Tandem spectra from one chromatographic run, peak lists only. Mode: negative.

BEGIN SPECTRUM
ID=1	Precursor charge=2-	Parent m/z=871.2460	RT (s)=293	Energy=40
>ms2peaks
    788.223; 1.000
    788.723; 0.377
    707.197; 0.375
    738.215; 0.351
    707.694; 0.155
    738.715; 0.138
    181.011; 0.122
    387.090; 0.115
    383.119; 0.111
    243.048; 0.111
END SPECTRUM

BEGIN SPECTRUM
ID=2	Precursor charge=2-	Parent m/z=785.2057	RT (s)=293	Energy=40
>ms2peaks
    707.196; 1.000
    707.701; 0.452
    626.170; 0.426
    243.048; 0.417
    181.012; 0.314
    387.092; 0.269
    225.037; 0.250
    675.169; 0.246
    113.023; 0.234
    405.101; 0.224
END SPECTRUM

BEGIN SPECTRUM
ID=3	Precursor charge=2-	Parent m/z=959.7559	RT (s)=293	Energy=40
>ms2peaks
    909.748; 1.000
    959.757; 0.883
    799.720; 0.871
    849.726; 0.583
    140.011; 0.530
    910.249; 0.461
    800.220; 0.426
    182.021; 0.303
    900.742; 0.281
    899.735; 0.265
END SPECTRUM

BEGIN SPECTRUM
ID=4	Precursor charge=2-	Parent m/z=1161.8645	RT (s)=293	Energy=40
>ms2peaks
    1161.849; 1.000
    1051.329; 0.580
    383.119; 0.482
    1051.830; 0.454
    221.066; 0.380
    1111.322; 0.357
    970.305; 0.323
    545.172; 0.285
    1152.348; 0.240
    1111.816; 0.236
END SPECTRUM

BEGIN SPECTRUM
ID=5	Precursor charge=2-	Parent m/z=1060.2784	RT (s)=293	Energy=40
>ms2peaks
    1060.278; 1.000
    1051.272; 0.404
    1051.774; 0.288
    1010.272; 0.261
    1010.768; 0.182
    242.043; 0.175
    182.022; 0.160
    1001.267; 0.114
    1042.270; 0.104
    1052.269; 0.080
END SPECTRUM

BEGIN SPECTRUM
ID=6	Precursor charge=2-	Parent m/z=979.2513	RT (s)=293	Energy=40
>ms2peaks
    979.253; 1.000
    140.011; 0.554
    970.246; 0.421
    929.243; 0.302
    970.745; 0.251
    929.747; 0.186
    242.043; 0.169
    182.022; 0.149
    961.238; 0.115
    920.233; 0.102
END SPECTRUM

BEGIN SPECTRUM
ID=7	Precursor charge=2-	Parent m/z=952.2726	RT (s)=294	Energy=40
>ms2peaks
    869.249; 1.000
    869.750; 0.476
    788.222; 0.377
    819.242; 0.241
    788.725; 0.150
    819.740; 0.120
    383.119; 0.109
    243.049; 0.103
    387.091; 0.098
    181.011; 0.097
END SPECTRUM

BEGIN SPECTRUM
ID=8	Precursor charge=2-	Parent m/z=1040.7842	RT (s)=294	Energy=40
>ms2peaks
    1040.780; 1.000
    990.776; 0.864
    991.275; 0.605
    880.744; 0.578
    930.753; 0.384
    881.245; 0.354
    1031.768; 0.298
    981.768; 0.263
    931.252; 0.249
    182.022; 0.240
END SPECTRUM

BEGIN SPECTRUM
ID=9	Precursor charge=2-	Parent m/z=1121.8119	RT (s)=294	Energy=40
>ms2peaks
    1121.803; 1.000
    1071.804; 0.867
    1072.301; 0.589
    961.773; 0.555
    217.786; 0.534
    1011.784; 0.457
    1012.276; 0.407
    1062.790; 0.405
    962.274; 0.337
    1112.783; 0.331
END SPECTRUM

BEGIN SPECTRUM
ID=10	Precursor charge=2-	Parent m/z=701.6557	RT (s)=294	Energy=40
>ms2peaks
    99.007; 1.000
    651.645; 0.331
    701.653; 0.330
    541.618; 0.329
    591.628; 0.267
    592.127; 0.193
    570.620; 0.175
    520.614; 0.173
    642.141; 0.166
    652.143; 0.162
END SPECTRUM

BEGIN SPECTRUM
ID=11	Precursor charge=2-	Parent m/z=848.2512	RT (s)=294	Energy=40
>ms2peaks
    788.223; 1.000
    738.213; 0.679
    707.196; 0.503
    788.724; 0.411
    140.011; 0.229
    738.712; 0.205
    798.209; 0.204
    181.011; 0.160
    243.049; 0.156
    383.119; 0.146
END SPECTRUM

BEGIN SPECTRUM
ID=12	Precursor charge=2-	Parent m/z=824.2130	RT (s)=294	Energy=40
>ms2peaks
    718.188; 1.000
    303.441; 0.800
    697.085; 0.657
    1535.461; 0.533
    243.048; 0.522
    1145.266; 0.319
END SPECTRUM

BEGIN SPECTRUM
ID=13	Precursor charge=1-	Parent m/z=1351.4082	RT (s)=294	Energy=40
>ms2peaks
    383.119; 1.000
    1351.407; 0.864
    221.066; 0.708
    1251.391; 0.495
    113.023; 0.447
    545.172; 0.354
    161.044; 0.341
    101.023; 0.340
    179.055; 0.229
    131.034; 0.187
END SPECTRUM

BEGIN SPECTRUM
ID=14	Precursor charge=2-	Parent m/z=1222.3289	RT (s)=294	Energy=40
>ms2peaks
    1222.333; 1.000
    1213.329; 0.574
    1213.822; 0.438
    242.043; 0.191
    1172.327; 0.185
    1204.322; 0.182
    1204.812; 0.157
    1172.816; 0.148
    182.021; 0.143
    1214.311; 0.118
END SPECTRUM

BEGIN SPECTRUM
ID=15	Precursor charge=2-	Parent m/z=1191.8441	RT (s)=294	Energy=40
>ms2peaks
    1191.839; 1.000
    1141.840; 0.857
    383.119; 0.650
    1091.346; 0.540
    1142.331; 0.520
    221.066; 0.487
    1091.823; 0.381
    545.171; 0.296
    384.122; 0.286
    1092.334; 0.279
END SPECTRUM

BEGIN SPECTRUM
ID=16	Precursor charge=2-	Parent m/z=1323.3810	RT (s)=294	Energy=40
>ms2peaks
    1323.384; 1.000
    1272.873; 0.802
    1273.375; 0.729
    1222.865; 0.381
    1314.376; 0.313
    1223.358; 0.278
    1313.875; 0.275
    1273.880; 0.272
    383.118; 0.261
    1263.866; 0.243
END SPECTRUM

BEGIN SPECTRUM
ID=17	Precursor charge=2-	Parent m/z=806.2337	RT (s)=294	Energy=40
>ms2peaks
    756.226; 1.000
    646.196; 0.784
    806.231; 0.474
    756.728; 0.436
    383.119; 0.413
    565.169; 0.381
    221.066; 0.375
    113.023; 0.289
    646.698; 0.275
    545.173; 0.270
END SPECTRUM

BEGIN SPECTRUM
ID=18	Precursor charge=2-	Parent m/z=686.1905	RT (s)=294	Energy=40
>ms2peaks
    626.168; 1.000
    576.158; 0.696
    545.141; 0.689
    99.007; 0.491
    626.670; 0.397
    576.664; 0.256
    181.011; 0.186
    113.023; 0.183
    545.644; 0.153
    139.000; 0.152
END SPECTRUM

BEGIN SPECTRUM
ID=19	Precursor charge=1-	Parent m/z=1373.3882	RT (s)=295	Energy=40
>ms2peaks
    1253.342; 1.000
    1153.329; 0.995
    243.048; 0.972
    225.038; 0.877
    181.011; 0.833
    113.023; 0.739
    1373.392; 0.665
    387.090; 0.660
    153.016; 0.656
    405.101; 0.533
END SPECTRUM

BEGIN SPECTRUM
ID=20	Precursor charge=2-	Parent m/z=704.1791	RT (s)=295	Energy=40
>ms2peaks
    217.801; 1.000
    99.007; 0.312
    626.172; 0.256
    1153.331; 0.233
    181.011; 0.227
    405.101; 0.215
    1373.396; 0.214
    113.023; 0.206
    243.048; 0.202
    225.037; 0.181
END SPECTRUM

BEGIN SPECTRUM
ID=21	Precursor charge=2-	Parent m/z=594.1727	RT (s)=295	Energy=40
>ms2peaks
    99.007; 1.000
    484.143; 0.580
    383.119; 0.334
    221.066; 0.234
    101.023; 0.206
    545.171; 0.195
    382.112; 0.192
    113.023; 0.189
    484.645; 0.188
    161.044; 0.133
END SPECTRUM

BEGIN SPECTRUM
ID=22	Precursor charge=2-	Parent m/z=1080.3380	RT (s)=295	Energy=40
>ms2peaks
    1080.323; 1.000
    970.303; 0.548
    1029.791; 0.437
    383.119; 0.407
    1030.293; 0.361
    970.800; 0.345
    889.276; 0.316
    221.066; 0.294
    979.783; 0.258
    545.172; 0.217
END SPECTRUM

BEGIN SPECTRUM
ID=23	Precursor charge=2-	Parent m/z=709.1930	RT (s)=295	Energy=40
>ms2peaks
    626.169; 1.000
    545.142; 0.473
    99.007; 0.344
    576.160; 0.344
    626.670; 0.318
    181.011; 0.181
    113.023; 0.156
    545.643; 0.130
    243.048; 0.120
    139.000; 0.119
END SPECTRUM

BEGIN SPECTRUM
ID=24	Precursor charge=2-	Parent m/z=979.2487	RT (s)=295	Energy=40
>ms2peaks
    979.254; 1.000
    140.011; 0.571
    970.246; 0.405
    929.244; 0.319
    970.745; 0.278
    869.248; 0.257
    929.745; 0.176
    182.021; 0.140
    869.746; 0.134
    242.043; 0.132
END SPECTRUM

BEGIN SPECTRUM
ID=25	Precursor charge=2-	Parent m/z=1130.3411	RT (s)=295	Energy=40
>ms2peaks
    1080.332; 1.000
    1130.342; 0.878
    1080.833; 0.615
    383.119; 0.481
    970.303; 0.436
    221.066; 0.373
    545.172; 0.254
    889.277; 0.240
    970.799; 0.235
    707.226; 0.211
END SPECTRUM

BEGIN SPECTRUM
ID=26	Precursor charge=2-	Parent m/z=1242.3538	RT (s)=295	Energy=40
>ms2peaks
    1191.848; 1.000
    1242.352; 0.990
    1192.339; 0.786
    1141.838; 0.448
    1232.845; 0.341
    1233.350; 0.321
    1142.335; 0.309
    1192.832; 0.304
    383.119; 0.268
    221.066; 0.243
END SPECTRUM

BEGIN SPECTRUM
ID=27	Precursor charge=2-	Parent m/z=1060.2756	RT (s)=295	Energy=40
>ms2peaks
    1060.280; 1.000
    1051.274; 0.419
    1010.268; 0.323
    950.275; 0.295
    1051.776; 0.259
    1010.770; 0.191
    242.043; 0.157
    950.775; 0.147
    182.021; 0.142
    869.252; 0.115
END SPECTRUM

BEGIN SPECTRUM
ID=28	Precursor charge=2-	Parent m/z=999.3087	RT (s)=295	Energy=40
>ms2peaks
    889.277; 1.000
    999.302; 0.985
    383.119; 0.557
    889.777; 0.556
    808.250; 0.542
    221.066; 0.391
    545.172; 0.306
    808.749; 0.265
    707.226; 0.244
    839.268; 0.229
END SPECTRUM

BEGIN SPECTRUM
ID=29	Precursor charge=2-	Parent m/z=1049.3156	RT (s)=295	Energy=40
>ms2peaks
    999.305; 1.000
    1049.310; 0.889
    999.806; 0.675
    889.276; 0.631
    383.119; 0.549
    221.066; 0.411
    545.172; 0.343
    808.249; 0.342
    889.778; 0.308
    707.226; 0.256
END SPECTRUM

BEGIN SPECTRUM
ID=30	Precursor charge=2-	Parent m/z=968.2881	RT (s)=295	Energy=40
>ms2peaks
    918.279; 1.000
    968.289; 0.783
    808.250; 0.736
    918.780; 0.576
    383.119; 0.520
    221.066; 0.393
    727.223; 0.379
    808.751; 0.345
    545.172; 0.298
    707.226; 0.247
END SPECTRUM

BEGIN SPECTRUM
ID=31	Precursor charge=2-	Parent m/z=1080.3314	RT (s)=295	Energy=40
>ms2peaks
    1080.319; 1.000
    970.304; 0.552
    1030.294; 0.522
    970.802; 0.408
    383.119; 0.401
    221.066; 0.325
    889.277; 0.302
    980.285; 0.301
    1030.795; 0.290
    1071.309; 0.216
END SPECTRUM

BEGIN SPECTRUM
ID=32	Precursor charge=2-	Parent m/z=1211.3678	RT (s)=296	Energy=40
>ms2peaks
    1161.361; 1.000
    1091.293; 0.890
    1161.854; 0.831
    383.119; 0.672
    991.276; 0.649
    181.011; 0.494
    221.066; 0.451
    1051.325; 0.390
    243.048; 0.347
    387.090; 0.342
END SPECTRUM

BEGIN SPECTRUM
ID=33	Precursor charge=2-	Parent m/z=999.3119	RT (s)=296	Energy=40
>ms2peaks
    889.276; 1.000
    383.119; 0.669
    808.250; 0.593
    889.775; 0.575
    948.766; 0.540
    221.066; 0.538
    949.266; 0.447
    898.756; 0.392
    545.171; 0.371
    140.011; 0.295
END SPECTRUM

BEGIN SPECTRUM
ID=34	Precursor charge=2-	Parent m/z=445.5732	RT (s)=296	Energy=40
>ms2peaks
    134.046; 1.000
    111.019; 0.450
    218.314; 0.377
    78.958; 0.367
    218.341; 0.209
    96.968; 0.174
    211.000; 0.165
    445.576; 0.157
    125.708; 0.067
    218.027; 0.061
END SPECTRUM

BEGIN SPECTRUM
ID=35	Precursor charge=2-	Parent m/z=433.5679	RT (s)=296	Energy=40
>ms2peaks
    111.019; 1.000
    78.958; 0.347
    211.001; 0.215
    96.968; 0.178
    303.454; 0.123
    693.884; 0.097
    562.120; 0.095
    433.567; 0.087
    688.421; 0.075
    235.122; 0.072
END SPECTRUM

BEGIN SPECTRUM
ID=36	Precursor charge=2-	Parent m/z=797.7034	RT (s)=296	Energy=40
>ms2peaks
    637.665; 1.000
    140.011; 0.446
    747.692; 0.429
    687.676; 0.425
    218.579; 0.395
    638.167; 0.316
    113.023; 0.280
    748.202; 0.273
    665.167; 0.268
    715.181; 0.236
END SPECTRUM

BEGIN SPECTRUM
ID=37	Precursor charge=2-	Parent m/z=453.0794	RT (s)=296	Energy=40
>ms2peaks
    453.079; 1.000
    150.041; 0.767
    78.958; 0.624
    218.579; 0.427
    111.019; 0.336
    133.014; 0.335
    211.001; 0.263
    224.856; 0.212
    96.968; 0.189
    903.659; 0.165
END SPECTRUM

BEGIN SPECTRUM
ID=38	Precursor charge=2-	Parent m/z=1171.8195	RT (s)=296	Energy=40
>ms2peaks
    1121.811; 1.000
    1122.308; 0.686
    218.122; 0.439
    1071.793; 0.433
    383.117; 0.332
    1112.810; 0.323
    1162.813; 0.274
    221.067; 0.272
    182.021; 0.266
    1072.306; 0.260
END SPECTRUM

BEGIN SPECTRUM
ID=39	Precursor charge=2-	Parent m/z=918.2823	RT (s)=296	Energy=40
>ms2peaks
    808.250; 1.000
    918.276; 0.774
    727.224; 0.549
    383.119; 0.475
    808.749; 0.452
    867.738; 0.377
    221.066; 0.367
    545.172; 0.282
    758.242; 0.244
    727.724; 0.233
END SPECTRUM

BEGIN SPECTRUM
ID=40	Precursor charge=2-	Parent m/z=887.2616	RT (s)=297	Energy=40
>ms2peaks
    837.253; 1.000
    727.224; 0.837
    887.261; 0.622
    646.197; 0.492
    383.119; 0.451
    837.753; 0.378
    221.066; 0.356
    727.725; 0.328
    545.172; 0.308
    828.247; 0.253
END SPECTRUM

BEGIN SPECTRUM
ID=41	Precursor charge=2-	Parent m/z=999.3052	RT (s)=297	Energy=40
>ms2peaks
    999.292; 1.000
    948.766; 0.753
    889.277; 0.664
    949.265; 0.616
    898.757; 0.570
    383.119; 0.486
    140.011; 0.394
    889.774; 0.387
    808.250; 0.381
    221.066; 0.366
END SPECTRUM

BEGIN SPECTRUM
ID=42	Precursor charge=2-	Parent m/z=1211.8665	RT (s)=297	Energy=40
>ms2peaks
    1211.884; 1.000
    1161.359; 0.668
    1091.292; 0.583
    1161.851; 0.517
    383.119; 0.440
    991.276; 0.355
    181.011; 0.288
    221.066; 0.280
    387.089; 0.258
    1162.346; 0.256
END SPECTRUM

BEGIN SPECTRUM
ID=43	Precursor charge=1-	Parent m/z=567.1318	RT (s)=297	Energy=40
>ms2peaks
    567.133; 1.000
    128.034; 0.480
    150.016; 0.299
    301.042; 0.290
    136.039; 0.228
    438.089; 0.189
    99.008; 0.165
    78.958; 0.146
    269.054; 0.126
    420.079; 0.104
END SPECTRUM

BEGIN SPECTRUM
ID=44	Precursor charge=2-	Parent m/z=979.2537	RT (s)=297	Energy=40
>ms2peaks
    979.258; 1.000
    869.249; 0.724
    140.011; 0.541
    970.251; 0.390
    869.749; 0.307
    929.243; 0.293
    788.222; 0.285
    970.746; 0.200
    919.256; 0.186
    929.739; 0.177
END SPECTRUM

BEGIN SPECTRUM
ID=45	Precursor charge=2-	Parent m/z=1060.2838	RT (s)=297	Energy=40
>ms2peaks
    1060.283; 1.000
    950.276; 0.587
    1051.278; 0.340
    950.776; 0.284
    1010.270; 0.274
    1051.775; 0.243
    869.252; 0.236
    1000.280; 0.156
    1010.774; 0.146
    383.118; 0.133
END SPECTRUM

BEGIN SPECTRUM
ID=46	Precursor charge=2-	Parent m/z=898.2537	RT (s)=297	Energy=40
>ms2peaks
    788.222; 1.000
    707.196; 0.408
    788.724; 0.348
    898.252; 0.261
    738.213; 0.248
    838.223; 0.207
    707.697; 0.144
    181.011; 0.131
    383.117; 0.121
    243.048; 0.115
END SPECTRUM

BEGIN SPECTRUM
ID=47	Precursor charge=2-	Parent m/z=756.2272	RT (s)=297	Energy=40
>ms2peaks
    646.197; 1.000
    565.169; 0.497
    383.119; 0.434
    756.226; 0.396
    646.698; 0.352
    596.188; 0.323
    221.066; 0.289
    545.172; 0.289
    113.023; 0.260
    544.164; 0.221
END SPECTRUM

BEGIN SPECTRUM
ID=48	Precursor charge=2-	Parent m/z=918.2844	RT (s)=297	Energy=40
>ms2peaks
    808.250; 1.000
    918.271; 0.994
    867.739; 0.667
    383.119; 0.594
    727.224; 0.548
    817.731; 0.495
    808.749; 0.492
    868.241; 0.462
    221.066; 0.429
    140.011; 0.372
END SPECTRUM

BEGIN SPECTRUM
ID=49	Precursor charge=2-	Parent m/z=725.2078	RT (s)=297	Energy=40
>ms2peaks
    565.169; 1.000
    675.200; 0.529
    383.119; 0.521
    484.144; 0.464
    545.171; 0.391
    221.066; 0.342
    463.138; 0.317
    113.023; 0.275
    565.672; 0.258
    675.702; 0.234
END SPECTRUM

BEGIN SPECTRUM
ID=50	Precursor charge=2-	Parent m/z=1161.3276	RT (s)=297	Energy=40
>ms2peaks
    1110.819; 1.000
    1111.317; 0.755
    1161.327; 0.747
    1060.808; 0.554
    1061.312; 0.374
    383.119; 0.311
    1111.811; 0.287
    1151.827; 0.283
    221.066; 0.244
    1101.814; 0.234
END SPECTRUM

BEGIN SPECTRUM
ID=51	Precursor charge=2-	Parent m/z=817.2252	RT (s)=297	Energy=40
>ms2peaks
    707.196; 1.000
    626.169; 0.417
    707.696; 0.351
    657.188; 0.311
    817.225; 0.194
    243.048; 0.163
    181.011; 0.157
    757.202; 0.151
    113.023; 0.138
    626.672; 0.132
END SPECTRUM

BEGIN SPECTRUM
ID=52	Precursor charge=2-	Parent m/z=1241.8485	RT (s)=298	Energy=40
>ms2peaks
    1241.858; 1.000
    1191.849; 0.908
    1192.340; 0.727
    1141.838; 0.515
    1192.836; 0.356
    1232.849; 0.311
    1142.325; 0.302
    1233.351; 0.291
    383.120; 0.282
    1182.844; 0.241
END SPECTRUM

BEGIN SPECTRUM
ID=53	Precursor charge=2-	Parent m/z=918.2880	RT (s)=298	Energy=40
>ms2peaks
    808.250; 1.000
    867.738; 0.947
    817.730; 0.731
    868.239; 0.652
    383.119; 0.632
    727.223; 0.586
    140.011; 0.524
    221.066; 0.502
    808.747; 0.488
    818.233; 0.392
END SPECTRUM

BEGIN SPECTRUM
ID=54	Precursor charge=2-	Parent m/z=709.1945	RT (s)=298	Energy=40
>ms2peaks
    626.168; 1.000
    545.142; 0.523
    576.160; 0.359
    99.007; 0.328
    626.670; 0.309
    128.034; 0.268
    181.011; 0.173
    113.023; 0.164
    619.238; 0.127
    545.643; 0.120
END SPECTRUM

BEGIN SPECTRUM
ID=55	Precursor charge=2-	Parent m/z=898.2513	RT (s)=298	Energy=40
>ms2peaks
    788.222; 1.000
    707.198; 0.494
    738.214; 0.370
    788.725; 0.368
    838.231; 0.257
    219.233; 0.201
    898.245; 0.187
    181.011; 0.161
    838.731; 0.140
    383.121; 0.136
END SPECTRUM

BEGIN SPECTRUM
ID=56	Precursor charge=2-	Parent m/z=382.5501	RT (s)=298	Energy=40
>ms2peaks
    78.958; 1.000
    134.046; 0.264
    382.553; 0.113
    303.446; 0.080
    107.035; 0.071
    85.971; 0.065
    158.924; 0.064
    386.634; 0.062
    275.215; 0.061
    341.959; 0.058
END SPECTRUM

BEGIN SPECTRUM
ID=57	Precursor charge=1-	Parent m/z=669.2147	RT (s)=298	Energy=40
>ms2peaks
    669.214; 1.000
    168.027; 0.967
    128.034; 0.929
    297.071; 0.343
    260.103; 0.205
    540.173; 0.196
    78.957; 0.141
    522.163; 0.140
    150.016; 0.138
    493.434; 0.127
END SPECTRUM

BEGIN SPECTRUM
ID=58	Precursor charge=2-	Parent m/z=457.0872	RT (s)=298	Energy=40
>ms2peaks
    125.035; 1.000
    134.046; 0.531
    221.638; 0.385
    78.958; 0.270
    457.089; 0.137
    357.098; 0.109
    64.452; 0.108
    111.019; 0.095
END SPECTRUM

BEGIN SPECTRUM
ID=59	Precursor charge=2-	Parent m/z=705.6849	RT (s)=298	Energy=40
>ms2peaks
    655.676; 1.000
    495.637; 0.825
    605.673; 0.784
    140.010; 0.738
    99.007; 0.628
    303.456; 0.386
    596.665; 0.312
    242.043; 0.276
    695.794; 0.275
    705.684; 0.257
END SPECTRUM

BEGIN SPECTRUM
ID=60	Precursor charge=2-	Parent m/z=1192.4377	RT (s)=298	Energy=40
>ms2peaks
    214.071; 1.000
    216.051; 0.290
    300.072; 0.187
    1183.436; 0.176
    198.040; 0.166
    1183.926; 0.133
    1092.911; 0.115
    186.076; 0.102
    1093.411; 0.093
    258.061; 0.083
END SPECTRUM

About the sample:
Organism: Edwardsiella tarda
Acquired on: Agilent 6470A
Run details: time: 5 h; material: Bacterial cells; medium: M9 minimal medium; treatment: exogenous L-arginine; strain: ATCC 15947; sample source: Wild-type
Title: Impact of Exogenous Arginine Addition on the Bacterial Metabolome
